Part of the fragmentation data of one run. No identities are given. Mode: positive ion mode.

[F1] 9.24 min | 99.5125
No.	m/z	rel_int [%]
1	85.9422	100.0
2	88.0027	70.6
3	97.0112	90.2

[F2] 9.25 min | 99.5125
No.	m/z	rel_int [%]
1	78.9996	28.7
2	83.0861	9.7
3	88.0040	100.0
4	89.0050	8.3
5	96.9661	9.5
6	97.0092	56.7
7	98.0086	63.6

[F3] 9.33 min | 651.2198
No.	m/z	rel_int [%]
1	109.1057	3.7
2	126.0240	3.7
3	133.1061	3.8
4	165.0879	6.9
5	195.1023	3.6
6	221.1282	6.1
7	228.0137	4.0
8	252.0582	4.8
9	278.2275	6.1
10	337.1052	100.0
11	338.1103	11.1
12	339.1095	3.9
13	365.2430	4.5
14	438.2905	3.7
15	648.4001	3.7
16	648.4347	6.6
17	649.2848	3.8
18	649.4409	8.9

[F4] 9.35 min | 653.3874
No.	m/z	rel_int [%]
1	85.0627	2.8
2	139.0781	3.3
3	140.0752	2.7
4	146.1268	4.1
5	161.0924	2.5
6	210.9047	2.6
7	237.2044	3.4
8	249.1213	3.0
9	282.2809	2.8
10	301.8891	3.4
11	313.1391	3.0
12	325.1728	2.8
13	337.1079	73.8
14	338.1041	21.4
15	609.1962	3.2
16	650.4792	3.2
17	651.4317	2.5
18	653.3860	100.0

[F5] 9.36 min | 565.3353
No.	m/z	rel_int [%]
1	81.0701	8.1
2	115.9605	4.9
3	143.0735	6.2
4	157.0755	4.6
5	159.0784	5.0
6	256.9151	4.4
7	262.2523	4.4
8	281.2964	7.1
9	282.2798	20.3
10	287.1349	5.3
11	299.3090	9.8
12	310.3246	6.7
13	311.3187	6.4
14	327.3372	5.4
15	472.4644	4.4
16	506.2933	4.7
17	530.4748	5.3
18	565.3348	100.0

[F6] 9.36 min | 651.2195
No.	m/z	rel_int [%]
1	81.0336	6.5
2	83.0867	8.0
3	112.1180	5.5
4	124.0493	5.2
5	126.0744	5.8
6	137.1354	5.4
7	147.0801	5.3
8	207.0802	5.6
9	212.8868	4.9
10	232.0620	5.5
11	337.1065	100.0
12	337.7521	5.3
13	338.1094	22.0
14	365.1423	8.3
15	408.8996	7.7
16	648.4282	13.5
17	649.4332	13.4
18	649.4653	10.7

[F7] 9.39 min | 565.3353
No.	m/z	rel_int [%]
1	83.0837	4.0
2	111.0394	3.8
3	117.0907	4.0
4	140.0425	6.2
5	151.1545	4.7
6	219.1439	4.8
7	266.9976	4.5
8	282.2941	9.6
9	299.3106	13.2
10	301.0718	4.0
11	308.2940	4.8
12	309.3241	6.5
13	310.3112	8.6
14	379.2477	4.0
15	403.9594	4.2
16	407.2192	4.3
17	563.3315	4.5
18	565.3379	100.0

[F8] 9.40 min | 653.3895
No.	m/z	rel_int [%]
1	108.0881	2.9
2	109.0311	2.8
3	123.0454	5.2
4	126.0266	3.7
5	173.0113	3.6
6	183.0641	2.9
7	194.0915	2.8
8	199.1472	3.4
9	336.9766	3.3
10	337.1088	100.0
11	338.1089	7.0
12	349.8318	3.2
13	422.2431	3.0
14	429.2144	2.9
15	565.3427	3.6
16	598.7009	3.0
17	651.6822	4.6
18	653.3857	89.8

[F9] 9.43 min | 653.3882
No.	m/z	rel_int [%]
1	83.0455	3.5
2	93.0692	3.6
3	108.0899	6.8
4	111.0038	3.7
5	157.9893	5.6
6	163.0707	3.8
7	193.0838	3.5
8	205.0853	3.5
9	229.1996	4.0
10	257.0319	3.7
11	264.8875	3.5
12	292.1873	3.8
13	296.1645	5.0
14	337.1072	77.8
15	338.1126	8.0
16	417.0382	4.1
17	472.3498	3.5
18	653.3932	100.0

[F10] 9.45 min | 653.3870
No.	m/z	rel_int [%]
1	117.0938	3.9
2	137.0987	3.7
3	139.0346	3.4
4	193.1459	3.7
5	226.9658	3.1
6	234.1814	3.3
7	278.1141	3.7
8	325.1709	3.0
9	337.1067	97.5
10	338.1072	16.1
11	339.1187	4.5
12	379.1077	3.8
13	503.2645	5.4
14	505.9100	3.4
15	572.7292	3.4
16	632.6305	3.4
17	650.3503	4.4
18	653.3856	100.0

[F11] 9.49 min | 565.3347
No.	m/z	rel_int [%]
1	79.0528	3.7
2	83.0502	4.1
3	110.0672	4.8
4	111.0833	4.0
5	116.0703	5.5
6	123.0396	6.3
7	139.0373	3.7
8	155.0285	4.5
9	183.0693	4.1
10	221.1175	5.2
11	248.2527	3.8
12	281.2998	4.8
13	282.2816	5.9
14	310.3120	8.0
15	325.1440	4.0
16	477.7232	4.1
17	546.1769	4.8
18	565.3348	100.0

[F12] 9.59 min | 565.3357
No.	m/z	rel_int [%]
1	77.0042	3.6
2	98.0745	4.0
3	140.0481	3.2
4	156.1056	3.1
5	199.0623	5.5
6	281.2973	10.3
7	282.2779	19.8
8	283.2884	3.3
9	284.2544	3.1
10	284.2828	3.4
11	295.1521	4.1
12	300.3049	4.2
13	309.3418	3.7
14	310.3094	7.5
15	327.3430	13.8
16	351.2032	3.2
17	454.2025	3.5
18	565.3349	100.0

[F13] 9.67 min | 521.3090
No.	m/z	rel_int [%]
1	98.0670	5.2
2	123.0416	6.2
3	151.0888	11.3
4	167.0572	9.1
5	174.9705	7.2
6	191.0144	6.8
7	197.1301	5.7
8	205.0860	5.3
9	223.0708	6.3
10	224.0618	5.4
11	225.0460	16.4
12	242.8325	5.0
13	293.0702	5.9
14	299.0632	24.5
15	300.0623	8.9
16	412.7378	7.1
17	518.6779	5.2
18	521.3116	100.0

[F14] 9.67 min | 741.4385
No.	m/z	rel_int [%]
1	87.0423	13.3
2	99.0820	15.5
3	113.0521	6.2
4	117.0896	18.1
5	118.0934	8.2
6	123.0417	6.9
7	132.9860	14.3
8	135.1147	7.2
9	157.0234	6.3
10	175.1378	10.0
11	181.0414	6.3
12	193.1931	6.5
13	219.2106	7.1
14	257.1421	6.3
15	299.0674	14.3
16	315.1408	11.3
17	395.1628	6.5
18	741.4442	100.0

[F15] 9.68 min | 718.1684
No.	m/z	rel_int [%]
1	81.0360	36.4
2	87.0458	37.7
3	101.0985	42.8
4	117.0928	38.5
5	175.1362	88.3
6	206.1378	35.9
7	273.1899	81.8
8	371.2450	41.6
9	389.2540	45.9
10	409.2665	38.1
11	438.2929	59.3
12	447.2927	68.8
13	467.3119	100.0
14	496.3197	63.2
15	525.3531	74.0
16	574.3937	37.2
17	612.4059	58.9
18	679.4658	53.2

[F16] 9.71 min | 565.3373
No.	m/z	rel_int [%]
1	97.0684	4.0
2	113.0989	3.3
3	143.9717	4.0
4	187.1554	3.3
5	189.1326	3.5
6	206.0303	3.7
7	223.0637	3.9
8	265.2437	3.3
9	281.0976	3.7
10	281.2861	4.0
11	282.2818	22.4
12	299.3119	3.9
13	309.3273	8.7
14	310.3080	10.2
15	311.2915	3.3
16	412.1551	4.0
17	506.0120	4.1
18	565.3400	100.0

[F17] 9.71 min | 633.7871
No.	m/z	rel_int [%]
1	81.0313	27.5
2	87.0457	50.8
3	97.0644	23.3
4	99.0801	73.9
5	108.0852	74.9
6	115.0753	55.3
7	117.0905	100.0
8	118.0958	22.9
9	137.1084	61.7
10	157.1234	33.0
11	166.1288	26.3
12	175.1335	63.8
13	186.1242	29.0
14	206.1386	20.2
15	233.1772	44.9
16	273.1825	19.6
17	389.2483	22.1
18	563.3864	16.8

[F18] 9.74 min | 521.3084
No.	m/z	rel_int [%]
1	91.0531	3.9
2	97.0688	3.9
3	135.1206	4.0
4	176.8787	3.9
5	192.8771	3.6
6	223.0692	4.4
7	225.0409	4.1
8	228.8801	3.9
9	236.0233	4.2
10	236.0536	3.9
11	255.9040	5.1
12	285.1566	3.9
13	292.0771	3.8
14	299.0589	15.3
15	317.8884	3.6
16	495.5277	3.9
17	519.3005	5.3
18	521.3088	100.0

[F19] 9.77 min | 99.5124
No.	m/z	rel_int [%]
1	78.9972	58.3
2	80.9401	36.7
3	88.0080	92.4
4	89.0015	38.0
5	97.0099	100.0

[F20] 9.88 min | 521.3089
No.	m/z	rel_int [%]
1	96.0183	4.5
2	99.0430	5.0
3	109.0682	4.7
4	132.0812	4.4
5	167.0536	7.9
6	179.1003	4.3
7	184.1475	5.9
8	225.0450	8.3
9	239.1501	4.3
10	243.1187	4.3
11	259.0387	5.0
12	267.0749	4.3
13	271.1180	6.3
14	276.8641	6.0
15	293.1728	5.0
16	341.0285	5.9
17	415.1037	4.7
18	521.3088	100.0

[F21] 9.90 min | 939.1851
No.	m/z	rel_int [%]
1	87.0425	40.0
2	97.0673	22.7
3	99.0800	47.0
4	101.0955	41.7
5	102.0999	26.8
6	108.0872	45.3
7	115.0767	78.1
8	117.0907	72.5
9	137.1065	32.3
10	157.1168	13.5
11	159.1412	25.8
12	175.1342	100.0
13	195.1502	29.6
14	231.1594	18.3
15	233.1792	53.7
16	291.2224	17.1
17	309.2307	14.0
18	349.2604	19.3

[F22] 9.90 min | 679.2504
No.	m/z	rel_int [%]
1	97.0566	6.1
2	103.0549	6.3
3	135.1201	6.6
4	173.1284	6.9
5	188.9979	5.7
6	207.0321	5.7
7	209.0722	5.7
8	239.1344	6.1
9	321.1602	6.0
10	337.1092	55.9
11	338.1078	11.2
12	339.1310	6.6
13	365.1346	100.0
14	366.1429	28.0
15	367.2254	5.8
16	440.2088	6.0
17	575.3167	6.0
18	606.3882	6.1

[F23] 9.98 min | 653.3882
No.	m/z	rel_int [%]
1	81.0299	6.9
2	87.0453	13.7
3	99.0796	13.4
4	108.0838	19.0
5	115.0753	11.4
6	117.0931	23.8
7	137.1065	11.4
8	166.1319	9.4
9	186.1253	6.8
10	224.1752	7.8
11	264.2688	20.3
12	337.1067	91.6
13	389.2434	7.2
14	447.2822	7.4
15	505.3253	7.5
16	563.3696	9.5
17	632.6393	14.0
18	653.3871	100.0

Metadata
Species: Homo sapiens
Mass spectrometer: maXis
Preparation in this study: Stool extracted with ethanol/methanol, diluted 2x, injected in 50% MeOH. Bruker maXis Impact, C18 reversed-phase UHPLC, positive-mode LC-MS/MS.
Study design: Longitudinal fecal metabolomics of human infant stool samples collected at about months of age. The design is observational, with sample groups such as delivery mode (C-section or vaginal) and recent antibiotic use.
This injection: clinical group: vaginal birth; material: stool; treatment: antibiotic use within <1 week; extract: 90% EtOH
Data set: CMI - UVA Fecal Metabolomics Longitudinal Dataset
